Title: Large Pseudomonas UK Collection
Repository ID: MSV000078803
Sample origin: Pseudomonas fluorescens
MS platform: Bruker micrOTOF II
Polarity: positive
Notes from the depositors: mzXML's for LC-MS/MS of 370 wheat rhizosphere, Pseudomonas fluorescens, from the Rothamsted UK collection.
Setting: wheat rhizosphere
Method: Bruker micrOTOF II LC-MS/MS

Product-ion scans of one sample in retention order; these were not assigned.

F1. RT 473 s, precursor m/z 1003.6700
303.1224 3
313.1132 5
314.1119 4
315.1201 2
331.1174 13
333.1378 4
341.1027 2
349.1256 4
359.1142 12
377.1262 26
378.1322 7
388.1771 2
395.1366 7
433.1871 2
434.1930 3
771.5117 4
827.5603 2
831.5259 5
832.5412 3
883.6328 4
884.6292 4
888.5979 2
940.6899 3
941.7047 3
943.6522 12
944.6680 5
945.6678 3
999.7024 4
1000.7123 31
1001.7159 23
1003.6756 100

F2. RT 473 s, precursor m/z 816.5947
492.3328 11
592.3618 4
604.4606 14
605.4595 7
704.4769 9
705.4710 9
814.5728 59
815.0781 60
816.5999 100

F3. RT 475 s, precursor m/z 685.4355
685.4365 100

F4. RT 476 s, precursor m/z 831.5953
391.2882 4
477.2142 4
495.2196 3
589.3395 15
590.3426 3
607.3468 8
608.3610 2
701.4581 4
702.4710 2
719.4728 16
720.4821 7
721.4775 2
827.5737 3
829.6362 2
831.5983 100

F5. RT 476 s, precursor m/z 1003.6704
269.1195 3
285.1107 3
291.1256 3
295.0978 3
303.1284 5
313.1119 8
315.1192 5
331.1215 14
332.1183 2
333.1342 6
337.1320 2
349.1260 5
350.1389 3
359.1178 8
360.1142 3
377.1276 18
378.1306 3
387.1839 3
395.1381 4
433.1915 3
771.5030 3
831.5150 3
832.5491 3
883.6277 4
941.6774 5
943.6522 10
944.6566 5
945.6617 2
999.7077 4
1000.7095 20
1001.7228 18
1003.6775 100

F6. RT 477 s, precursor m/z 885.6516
560.3287 5
643.4631 15
644.4656 6
661.3987 3
672.4526 3
773.5323 13
774.5418 5
882.9125 3
883.2545 3
883.5896 3
885.6581 100

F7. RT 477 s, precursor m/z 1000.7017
285.1188 10
313.1107 27
331.1151 26
349.1357 17
359.1129 31
377.1245 68
378.1310 11
395.1401 19
416.1726 12
433.1964 19
451.1992 11
477.3191 10
771.5090 10
831.5411 13
887.5903 13
940.6942 24
941.7003 9
943.6586 31
944.6659 15
997.7127 35
998.7071 54
1000.7109 100

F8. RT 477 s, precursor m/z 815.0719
705.4598 5
812.5686 8
813.0649 4
813.5571 4
815.0773 100

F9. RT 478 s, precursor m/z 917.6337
305.1070 6
351.1161 4
633.3676 3
689.4146 3
690.4168 3
693.3941 3
745.4957 5
746.4913 6
747.5059 3
802.5457 7
803.5502 5
804.5483 3
805.5056 10
806.5187 3
853.5850 4
857.6215 9
858.6174 4
859.6304 3
913.6667 5
914.6744 43
915.1123 6
915.6721 32
917.6373 100

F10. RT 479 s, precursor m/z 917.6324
311.1162 2
333.1021 3
351.1104 7
633.3713 3
634.3651 3
689.4202 2
690.4276 3
691.4232 2
693.3843 4
745.4955 8
746.5040 5
801.5463 2
802.5543 10
803.5536 5
805.5173 7
806.5214 5
807.5220 3
857.6206 10
858.6229 6
913.6577 6
914.6773 37
915.1266 2
915.6801 27
917.6445 100

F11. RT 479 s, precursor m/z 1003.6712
291.1319 6
303.1299 9
313.1136 10
314.1209 4
331.1228 18
333.1412 7
337.1364 11
349.1314 9
359.1228 11
377.1274 33
378.1274 7
387.1899 5
395.1349 8
434.1889 4
828.5730 4
832.5425 4
883.6256 5
943.6465 12
944.6663 9
945.6729 5
998.7151 4
999.6936 5
1000.7191 22
1001.7357 26
1003.6799 100

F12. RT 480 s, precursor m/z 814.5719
814.5811 100
814.8558 3
